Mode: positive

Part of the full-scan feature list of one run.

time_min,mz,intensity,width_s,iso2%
17.55,536.513,3.9e1,2,-
17.55,537.526,3.4e1,4,-
17.55,697.641,3.1e1,5,-
17.55,737.693,2.5e1,6,-
17.55,406.336,2.0e1,4,-
17.55,787.686,1.6e1,5,-
17.56,588.549,5.4e1,13,-
17.56,661.642,5.4e1,8,-
17.56,558.507,2.9e1,5,-
17.56,708.519,2.7e1,3,-
17.56,597.620,2.6e1,6,-
17.56,532.494,2.5e1,4,-
17.56,112.088,2.5e1,9,-
17.56,524.522,4.9e1,11,-
17.56,673.644,4.7e1,9,-
17.56,549.515,4.3e1,6,-
17.56,559.492,3.6e1,12,-
17.56,520.486,3.1e1,5,-
17.56,556.471,2.7e1,7,-
17.56,770.741,1.8e1,4,-
17.57,201.240,4.2e1,3,-
17.57,217.114,2.8e1,5,-
17.57,705.527,1.5e1,3,-
17.58,751.530,4.5e1,7,-
17.58,657.603,4.5e1,13,-
17.58,102.131,4.2e1,14,-
17.58,612.543,3.4e1,5,-
17.58,599.538,3.2e1,4,-
17.58,313.242,3.2e1,14,-
17.58,585.517,3.1e1,4,-
17.58,128.147,3.0e1,2,-
17.58,443.337,3.0e1,6,-
17.58,359.241,2.1e1,4,-
17.58,777.763,1.7e1,4,-
17.58,939.636,1.4e1,4,-
17.59,102.129,5.0e1,5,-
17.59,703.609,3.1e1,5,-
17.59,685.434,2.7e1,4,-
17.59,694.489,2.2e1,4,-
17.59,402.294,1.2e1,4,-
